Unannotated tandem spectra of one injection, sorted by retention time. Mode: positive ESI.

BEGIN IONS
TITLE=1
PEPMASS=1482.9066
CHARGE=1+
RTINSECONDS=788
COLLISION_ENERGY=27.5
204.0872 100
262.2530 90
186.0766 47
630.6173 26
1438.7313 17
633.3242 16
1198.9730 15
126.0557 15
356.7881 15
628.5328 15
876.6641 15
138.0552 15
182.8897 15
264.7519 14
587.3278 14
144.0656 14
522.4202 13
380.6624 13
END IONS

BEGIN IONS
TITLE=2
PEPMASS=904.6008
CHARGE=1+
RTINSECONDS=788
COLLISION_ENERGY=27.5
146.9822 100
653.5493 74
777.5422 36
91.9532 28
86.0968 27
836.6063 26
631.5680 19
816.7997 10
624.5138 8
548.6657 8
142.0483 7
END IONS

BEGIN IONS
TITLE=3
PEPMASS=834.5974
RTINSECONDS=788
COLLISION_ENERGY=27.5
651.5912 100
86.0967 28
146.9822 27
775.5829 24
184.0740 22
650.5878 11
611.5985 3
774.5805 3
91.9495 3
END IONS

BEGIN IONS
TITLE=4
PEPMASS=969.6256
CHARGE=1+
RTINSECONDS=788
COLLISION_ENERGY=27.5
650.5873 100
774.5793 41
91.9537 25
91.9475 15
833.6371 13
86.0968 13
68.0302 8
277.0756 7
84.0333 6
78.0378 6
END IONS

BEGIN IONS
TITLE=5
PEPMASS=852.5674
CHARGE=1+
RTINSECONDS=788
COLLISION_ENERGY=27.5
184.0739 100
146.9823 27
185.0779 14
601.5151 14
91.9487 14
86.0966 12
579.5347 9
725.5110 8
784.5765 8
162.9563 6
91.9551 6
349.7403 4
209.0975 3
END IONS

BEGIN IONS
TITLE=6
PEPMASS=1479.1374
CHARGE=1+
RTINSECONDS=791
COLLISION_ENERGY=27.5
627.5345 100
146.9823 95
751.5214 50
605.5480 43
1171.7794 39
810.5973 21
269.0195 21
938.3616 21
879.8024 21
656.2876 20
997.1042 20
324.8312 17
223.9754 17
END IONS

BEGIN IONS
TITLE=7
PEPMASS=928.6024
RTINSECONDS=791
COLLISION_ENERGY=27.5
677.5465 100
146.9821 41
91.9532 30
86.0966 30
801.5332 28
860.6174 20
887.8285 16
556.6424 13
885.5268 12
569.5383 12
362.8594 12
92.0856 10
83.8992 9
END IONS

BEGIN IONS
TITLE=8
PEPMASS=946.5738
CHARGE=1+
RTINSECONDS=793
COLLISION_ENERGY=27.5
146.9823 100
627.5327 59
751.5229 40
91.9517 39
86.0968 37
810.5947 36
605.5499 19
670.1713 11
147.0083 10
END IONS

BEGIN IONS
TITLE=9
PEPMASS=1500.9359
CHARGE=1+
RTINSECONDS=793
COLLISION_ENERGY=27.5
204.0868 100
262.2548 61
186.0771 49
144.0663 46
126.0554 44
504.2906 31
231.5667 25
337.8439 25
139.2699 25
628.2877 24
213.7715 24
1035.6055 23
138.0559 23
449.8845 22
END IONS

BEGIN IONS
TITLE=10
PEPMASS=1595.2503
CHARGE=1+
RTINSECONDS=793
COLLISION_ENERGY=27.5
624.5707 100
146.9820 98
748.5646 92
810.5908 83
184.0738 75
627.5359 66
795.7216 66
965.6762 64
751.5341 59
375.3914 57
653.8100 54
473.4125 49
389.1664 47
353.5639 43
328.9794 39
161.8221 31
172.8254 29
126.2427 23
END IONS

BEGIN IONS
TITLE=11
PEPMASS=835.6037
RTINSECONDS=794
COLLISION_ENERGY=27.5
652.5988 100
184.0738 75
146.9825 42
86.0967 39
651.5942 30
776.5848 29
91.9506 27
650.5878 8
441.8300 7
421.6677 7
182.8775 7
464.1838 6
273.0246 6
471.7402 6
129.8853 6
136.0270 5
END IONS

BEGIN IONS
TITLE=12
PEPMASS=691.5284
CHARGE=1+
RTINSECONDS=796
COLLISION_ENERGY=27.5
691.5298 100
339.2920 14
91.9542 13
91.9483 8
353.2487 7
507.5720 6
93.8671 6
570.8717 6
END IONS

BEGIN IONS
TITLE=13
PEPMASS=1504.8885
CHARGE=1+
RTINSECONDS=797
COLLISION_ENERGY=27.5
1197.7975 100
1460.8623 15
1047.2196 11
472.3161 9
156.5468 8
226.2960 8
109.2365 8
169.5341 8
END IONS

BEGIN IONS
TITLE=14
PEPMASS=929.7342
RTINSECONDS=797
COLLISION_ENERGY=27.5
570.5505 100
678.5532 68
146.9824 52
91.9492 34
86.0967 28
219.1751 24
802.5510 23
861.6116 22
707.0062 15
253.1821 14
642.4783 14
211.2012 12
END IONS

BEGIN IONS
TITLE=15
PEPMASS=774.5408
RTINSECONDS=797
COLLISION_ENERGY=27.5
184.0740 100
774.5416 63
185.0775 21
167.9803 17
91.9493 14
650.1590 7
185.9904 7
153.0470 7
650.5831 7
258.1645 6
186.0780 6
END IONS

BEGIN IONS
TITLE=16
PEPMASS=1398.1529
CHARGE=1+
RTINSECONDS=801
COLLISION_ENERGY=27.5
146.9821 100
627.5302 43
628.5361 33
605.5479 22
752.5255 21
751.5263 20
811.5973 15
1338.4014 11
810.5857 11
460.7239 9
380.4151 9
283.1456 8
606.5525 8
END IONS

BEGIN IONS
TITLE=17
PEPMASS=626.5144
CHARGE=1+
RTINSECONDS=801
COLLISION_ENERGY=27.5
91.9530 100
262.2531 81
297.9776 35
425.4324 34
166.0057 34
296.9977 32
111.1164 31
101.0240 31
403.2856 28
END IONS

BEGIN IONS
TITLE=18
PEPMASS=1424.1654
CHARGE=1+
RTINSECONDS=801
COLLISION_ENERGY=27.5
653.5507 100
146.9819 77
777.5383 40
836.6038 36
631.5762 22
299.9869 15
END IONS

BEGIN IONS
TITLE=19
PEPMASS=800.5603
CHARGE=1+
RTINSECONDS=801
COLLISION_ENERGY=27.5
184.0740 100
164.0090 6
185.0777 5
120.9668 5
757.5154 4
659.5381 4
86.0968 3
91.9485 3
91.9545 2
489.2379 2
END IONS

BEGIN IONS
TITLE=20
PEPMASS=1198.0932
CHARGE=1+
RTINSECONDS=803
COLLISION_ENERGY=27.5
610.5420 100
611.5425 3
609.5308 2
END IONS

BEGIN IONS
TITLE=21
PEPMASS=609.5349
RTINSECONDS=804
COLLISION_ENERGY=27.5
609.5355 100
91.9528 12
299.2612 5
437.3297 3
345.3274 3
244.8056 3
465.1599 3
373.9540 3
END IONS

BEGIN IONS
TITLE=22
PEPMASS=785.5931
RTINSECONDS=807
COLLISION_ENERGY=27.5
184.0740 100
86.0967 4
END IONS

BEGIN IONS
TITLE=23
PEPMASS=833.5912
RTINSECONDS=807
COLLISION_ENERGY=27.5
650.5906 100
86.0967 33
146.9820 33
774.5829 27
91.9533 8
610.5934 5
184.0744 5
676.3514 3
100.8981 3
358.8224 3
200.0302 3
431.3524 3
105.9598 2
64.9594 2
END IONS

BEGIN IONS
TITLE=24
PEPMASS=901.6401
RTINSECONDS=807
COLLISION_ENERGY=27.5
184.0740 100
650.5948 85
91.9497 48
774.5739 43
86.0967 38
146.9826 16
304.7978 15
139.0658 15
271.8649 15
END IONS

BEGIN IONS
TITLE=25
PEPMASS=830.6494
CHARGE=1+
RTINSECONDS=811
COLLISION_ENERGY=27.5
830.6511 100
91.9508 3
184.0731 1
647.5044 1
75.9710 1
508.6023 1
104.8965 1
85.9826 1
62.0604 1
END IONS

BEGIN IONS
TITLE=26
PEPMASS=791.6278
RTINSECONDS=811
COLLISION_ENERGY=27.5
184.0740 100
264.2694 78
265.2727 48
185.0773 26
186.0787 24
262.2534 21
263.2566 14
282.2809 8
91.9490 7
91.9545 6
252.2698 6
283.2830 6
86.0967 4
195.9720 3
END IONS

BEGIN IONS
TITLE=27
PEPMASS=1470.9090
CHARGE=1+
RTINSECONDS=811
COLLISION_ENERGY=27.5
204.0879 100
264.2688 69
186.0768 54
654.0287 33
621.3541 27
779.5812 26
END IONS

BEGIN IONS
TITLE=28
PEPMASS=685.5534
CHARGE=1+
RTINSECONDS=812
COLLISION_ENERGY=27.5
91.9492 100
397.7904 57
346.2090 56
83.9846 50
50.0237 50
77.0345 46
175.1719 46
131.9999 45
END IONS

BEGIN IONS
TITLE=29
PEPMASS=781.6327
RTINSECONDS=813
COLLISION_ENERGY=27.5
184.0740 100
185.0778 15
91.9508 15
86.0971 8
146.9830 6
505.2789 4
238.9866 3
END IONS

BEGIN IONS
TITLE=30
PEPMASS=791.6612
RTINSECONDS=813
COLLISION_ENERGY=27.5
184.0738 100
264.2691 61
265.2722 39
185.0779 29
262.2537 22
186.0783 21
263.2560 12
91.9495 11
252.2691 8
86.0966 7
611.5935 6
621.1328 4
464.1212 4
283.2820 4
513.1595 4
625.2331 4
359.7660 3
END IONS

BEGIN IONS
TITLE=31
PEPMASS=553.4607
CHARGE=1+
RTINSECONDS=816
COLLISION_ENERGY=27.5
553.4628 100
91.9543 42
91.9486 41
204.8327 21
250.8665 20
75.9400 18
84.9937 18
93.9225 16
END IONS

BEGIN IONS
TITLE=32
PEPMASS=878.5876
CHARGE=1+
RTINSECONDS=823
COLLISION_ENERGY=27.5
146.9821 100
627.5372 45
91.9508 41
751.5244 25
86.0968 24
810.5906 23
605.5495 19
184.0744 16
537.6985 11
281.9338 10
71.0997 8
END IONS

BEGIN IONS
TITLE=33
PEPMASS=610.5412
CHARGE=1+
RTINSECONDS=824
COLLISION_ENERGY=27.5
610.5429 100
91.9516 47
539.9753 16
186.9458 12
END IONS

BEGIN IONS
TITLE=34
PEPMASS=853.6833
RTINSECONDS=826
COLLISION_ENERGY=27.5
184.0740 100
670.6132 77
86.0967 33
146.9822 26
185.0772 21
794.6043 17
91.9490 11
828.9161 7
593.2163 7
757.1741 6
701.4932 6
119.8855 5
74.0665 5
END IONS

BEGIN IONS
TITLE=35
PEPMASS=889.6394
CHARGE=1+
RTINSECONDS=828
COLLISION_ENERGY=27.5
638.5864 100
762.5808 63
86.0967 25
146.9824 22
821.6469 18
91.9537 13
91.9481 8
461.4069 5
851.7977 5
781.1797 5
104.0656 5
70.9537 5
490.3802 4
762.4510 4
66.9001 4
72.8794 3
END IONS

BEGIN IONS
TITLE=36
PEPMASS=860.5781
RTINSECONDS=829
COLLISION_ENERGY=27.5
222.0144 100
677.5453 28
91.9537 25
120.9667 23
86.0966 17
146.9821 13
361.8997 9
299.1743 9
124.0369 8
380.7670 8
253.7960 8
609.0106 8
838.5396 8
72.0851 7
END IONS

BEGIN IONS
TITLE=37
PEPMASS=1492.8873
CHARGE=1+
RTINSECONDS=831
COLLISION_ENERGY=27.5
1185.7993 100
982.7177 8
1448.8949 5
END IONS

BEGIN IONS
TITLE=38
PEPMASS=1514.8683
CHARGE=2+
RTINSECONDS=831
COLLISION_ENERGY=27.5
1185.7988 100
1514.8656 41
1496.8622 13
352.0626 12
1293.7815 10
2193.5173 5
1449.0061 5
1289.0822 5
END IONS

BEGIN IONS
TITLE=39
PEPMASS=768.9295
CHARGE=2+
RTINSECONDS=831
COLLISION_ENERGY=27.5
1185.7983 100
352.0623 92
184.0735 44
1186.7832 17
982.7145 14
768.9231 11
1514.8276 11
131.7561 9
132.9875 8
1496.8232 7
1185.5496 6
842.6345 5
261.4205 5
994.4689 5
369.6887 5
767.2375 5
332.2221 4
256.7072 4
END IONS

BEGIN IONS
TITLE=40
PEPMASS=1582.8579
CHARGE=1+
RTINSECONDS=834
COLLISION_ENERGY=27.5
1185.8086 100
1004.7106 22
810.3281 21
1476.6603 18
250.4862 15
450.7458 14
451.1749 14
296.0482 14
200.6306 11
125.9272 11
166.1743 10
140.7485 9
129.3573 7
129.1690 7
END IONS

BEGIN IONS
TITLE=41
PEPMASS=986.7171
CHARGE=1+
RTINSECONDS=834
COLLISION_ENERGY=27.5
91.9510 100
986.7087 98
627.5289 43
827.5938 26
776.1808 20
END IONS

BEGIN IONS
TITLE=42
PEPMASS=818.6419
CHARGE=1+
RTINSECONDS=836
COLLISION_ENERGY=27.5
184.0740 100
91.9525 13
636.5352 5
215.9976 4
105.0255 4
587.4743 4
155.8153 4
END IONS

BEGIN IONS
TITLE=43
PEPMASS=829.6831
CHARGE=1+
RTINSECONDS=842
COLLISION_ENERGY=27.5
184.0739 100
91.9500 5
86.0968 4
END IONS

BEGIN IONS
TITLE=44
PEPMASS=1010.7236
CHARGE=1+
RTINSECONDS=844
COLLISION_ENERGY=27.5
651.5357 100
91.9533 38
219.1752 30
91.9480 29
779.4982 16
86.0774 16
775.7753 16
91.8989 15
396.8270 15
END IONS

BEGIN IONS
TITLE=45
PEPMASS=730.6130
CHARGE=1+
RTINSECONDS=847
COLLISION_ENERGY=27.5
184.0740 100
91.9537 15
476.9755 7
374.0777 5
154.0745 5
END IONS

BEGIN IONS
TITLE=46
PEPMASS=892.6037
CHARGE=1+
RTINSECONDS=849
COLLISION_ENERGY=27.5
184.0737 100
146.9826 76
641.5491 58
91.9493 25
86.0968 17
619.5690 17
765.5363 17
824.6039 12
285.7839 12
82.9374 10
170.1243 10
222.1523 10
81.9875 9
END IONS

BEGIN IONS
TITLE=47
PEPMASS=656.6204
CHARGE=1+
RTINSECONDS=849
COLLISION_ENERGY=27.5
60.0448 100
282.2793 94
91.9493 52
638.6076 49
300.2909 47
264.2693 40
91.9541 23
198.9912 23
639.9997 23
652.8435 23
337.7609 21
100.8877 21
265.2566 21
171.8075 20
END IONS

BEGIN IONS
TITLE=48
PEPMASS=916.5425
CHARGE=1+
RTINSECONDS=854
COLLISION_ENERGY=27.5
848.5567 100
91.9539 37
184.0742 29
167.9808 18
779.4376 15
279.2312 13
286.1383 13
END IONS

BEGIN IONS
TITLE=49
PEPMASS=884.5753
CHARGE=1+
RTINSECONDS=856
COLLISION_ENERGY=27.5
884.5773 100
91.9512 50
529.9515 12
243.9967 11
531.7145 11
678.4586 11
222.2468 10
693.2209 10
70.9512 9
97.0672 9
159.8309 9
END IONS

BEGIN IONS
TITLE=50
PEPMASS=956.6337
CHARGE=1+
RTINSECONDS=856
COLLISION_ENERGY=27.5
705.5779 100
146.9820 82
91.9489 58
91.9551 38
829.5734 33
888.6384 29
916.5688 22
138.9326 22
883.1849 21
360.0502 21
148.0303 20
380.1142 19
198.2475 19
86.0971 18
END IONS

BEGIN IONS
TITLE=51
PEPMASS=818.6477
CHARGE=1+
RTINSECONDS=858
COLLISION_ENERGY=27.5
818.6503 100
184.0741 47
91.9525 5
90.9613 5
381.4333 2
312.3062 2
90.9564 2
END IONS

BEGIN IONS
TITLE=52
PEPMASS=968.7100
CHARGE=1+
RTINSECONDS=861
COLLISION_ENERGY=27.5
387.2897 100
91.9498 60
219.1757 46
299.0581 28
91.9548 26
346.3691 25
339.8483 24
END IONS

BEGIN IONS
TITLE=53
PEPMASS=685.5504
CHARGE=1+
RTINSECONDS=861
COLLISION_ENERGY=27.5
91.9513 100
614.1260 32
262.0886 30
667.1035 28
99.0835 25
67.9324 21
END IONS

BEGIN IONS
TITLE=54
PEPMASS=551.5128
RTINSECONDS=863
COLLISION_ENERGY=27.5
91.9540 100
71.0858 90
107.0497 86
91.9482 80
57.0703 57
108.0531 55
150.0640 54
551.5062 48
133.0980 41
216.1373 38
85.1015 36
86.8752 32
END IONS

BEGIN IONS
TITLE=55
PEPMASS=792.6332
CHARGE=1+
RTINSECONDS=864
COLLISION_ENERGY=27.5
184.0740 100
792.6342 90
387.2941 15
91.9488 12
419.2546 10
647.9009 9
481.1679 9
155.1592 9
65.9574 8
END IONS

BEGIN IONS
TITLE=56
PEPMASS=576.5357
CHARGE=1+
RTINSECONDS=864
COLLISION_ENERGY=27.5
91.9490 100
82.7727 52
165.3598 47
325.1479 46
213.5065 44
175.5467 43
111.7994 41
53.7534 40
78.9153 40
108.2807 40
69.1890 40
52.2124 35
53.3757 33
END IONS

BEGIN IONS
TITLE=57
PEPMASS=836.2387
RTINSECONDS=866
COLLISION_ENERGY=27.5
184.0740 100
652.5984 19
91.9540 12
86.0966 10
146.9824 9
299.0629 6
91.0578 6
334.1985 6
356.0715 6
537.0761 5
124.9810 5
275.0912 5
208.9295 5
END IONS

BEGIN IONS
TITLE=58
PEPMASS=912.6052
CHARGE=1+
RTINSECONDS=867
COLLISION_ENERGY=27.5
91.9511 100
785.5476 76
146.9821 40
827.5735 38
661.5561 27
507.5362 23
122.0873 22
176.1946 21
END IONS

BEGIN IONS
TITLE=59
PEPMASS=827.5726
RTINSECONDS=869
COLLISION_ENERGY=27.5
184.0741 100
827.5629 81
91.9519 52
167.9808 34
635.3192 19
349.0528 16
154.0871 14
END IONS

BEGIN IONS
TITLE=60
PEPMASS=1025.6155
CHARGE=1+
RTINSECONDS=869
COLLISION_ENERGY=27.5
91.9520 100
638.5898 97
762.5806 80
821.6512 23
656.5764 16
313.9501 16
204.9778 15
END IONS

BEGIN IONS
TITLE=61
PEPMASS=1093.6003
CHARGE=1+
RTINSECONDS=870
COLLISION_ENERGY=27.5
638.5804 100
762.5759 89
91.9543 86
91.9481 43
821.6428 40
END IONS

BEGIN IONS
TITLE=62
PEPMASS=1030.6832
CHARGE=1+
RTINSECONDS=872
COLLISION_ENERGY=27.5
1030.6860 100
386.1490 40
769.4733 32
812.5071 23
91.9538 22
91.9481 18
184.0752 16
837.9424 15
699.8029 15
138.8779 12
93.9921 12
END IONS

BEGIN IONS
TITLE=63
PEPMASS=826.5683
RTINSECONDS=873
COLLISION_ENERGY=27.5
184.0739 100
91.9499 24
185.0777 21
643.5964 7
167.9797 7
159.9367 6
275.7939 6
70.0726 5
END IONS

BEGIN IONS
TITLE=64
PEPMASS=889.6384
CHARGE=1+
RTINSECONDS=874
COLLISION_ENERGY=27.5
638.5873 100
762.5770 79
86.0966 28
146.9820 27
91.9505 24
821.6492 12
762.4405 10
779.5427 8
836.0603 8
794.3225 7
742.7863 7
645.4388 6
402.3109 6
195.7740 6
248.3053 6
END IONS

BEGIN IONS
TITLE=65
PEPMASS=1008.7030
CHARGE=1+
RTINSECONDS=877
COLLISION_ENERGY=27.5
649.5201 100
91.9524 53
164.0085 22
747.4932 17
984.6746 15
642.9061 14
272.3391 14
375.7877 14
770.4365 14
181.9890 11
90.9489 11
106.9182 10
END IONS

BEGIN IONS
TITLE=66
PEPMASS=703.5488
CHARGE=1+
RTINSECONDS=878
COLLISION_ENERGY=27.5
703.5510 100
91.9541 58
91.9481 44
184.0737 40
447.3108 35
368.8074 24
82.9450 24
551.5037 24
81.0901 21
248.7547 20
END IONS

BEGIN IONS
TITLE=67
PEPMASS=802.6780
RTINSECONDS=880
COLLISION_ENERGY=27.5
184.0740 100
185.0774 10
164.0085 9
120.9668 9
91.9526 6
463.2210 4
86.0968 4
661.5504 4
186.0788 4
335.3326 3
759.5269 3
END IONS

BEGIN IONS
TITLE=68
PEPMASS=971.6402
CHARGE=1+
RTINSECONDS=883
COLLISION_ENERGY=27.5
652.6024 100
776.5954 57
86.0966 18
835.6698 12
146.9822 12
91.9501 12
299.3744 3
612.6079 3
625.3112 2
94.9617 2
337.7725 2
187.0721 2
343.1537 2
80.8887 2
END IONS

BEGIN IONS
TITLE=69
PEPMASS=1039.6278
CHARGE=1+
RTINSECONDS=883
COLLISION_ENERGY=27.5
776.5959 100
652.6021 100
835.6713 37
86.0967 20
91.9490 13
146.9826 10
621.3863 5
231.9261 5
280.3109 5
224.8817 5
82.0335 4
END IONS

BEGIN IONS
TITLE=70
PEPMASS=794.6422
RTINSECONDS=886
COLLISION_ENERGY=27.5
184.0739 100
91.9501 6
86.0968 3
END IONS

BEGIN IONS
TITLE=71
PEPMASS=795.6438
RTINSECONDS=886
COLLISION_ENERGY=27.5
184.0741 100
86.0969 5
264.2696 4
91.9499 4
185.0778 3
104.1072 2
END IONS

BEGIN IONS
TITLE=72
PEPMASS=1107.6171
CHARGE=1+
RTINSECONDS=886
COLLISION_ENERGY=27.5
652.6031 100
776.5912 87
91.9491 61
835.6592 33
86.0969 23
341.0719 22
590.6592 22
584.6600 21
507.5353 20
566.9691 18
748.6153 18
196.0521 18
END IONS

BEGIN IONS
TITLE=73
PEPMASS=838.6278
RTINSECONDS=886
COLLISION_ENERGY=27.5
655.6126 100
184.0740 46
654.6084 40
86.0967 39
779.6047 35
146.9822 30
653.6049 25
87.1001 9
778.5961 8
91.9535 5
148.9867 4
91.9476 4
615.6199 4
779.4805 3
147.9863 3
185.0776 2
778.1521 2
410.5003 2
END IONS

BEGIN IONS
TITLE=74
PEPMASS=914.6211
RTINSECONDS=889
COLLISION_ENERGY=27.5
91.9487 100
91.9549 72
787.5548 62
521.9922 37
95.0471 36
690.0958 36
641.0296 35
363.8532 34
207.8730 34
89.9009 31
END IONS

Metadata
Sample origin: Mus musculus
MS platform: Thermo Q Exactive Orbitrap
Study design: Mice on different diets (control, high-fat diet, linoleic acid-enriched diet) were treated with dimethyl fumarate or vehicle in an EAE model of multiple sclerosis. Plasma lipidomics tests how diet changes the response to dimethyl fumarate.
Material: blood plasma
Treatment: dimethyl fumarate
Medium: high-fat diet
Run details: chromatography: Reversed phase; Thermo Acclaim C30 (150 x 2.1mm,3um); diet: HFD
Dataset: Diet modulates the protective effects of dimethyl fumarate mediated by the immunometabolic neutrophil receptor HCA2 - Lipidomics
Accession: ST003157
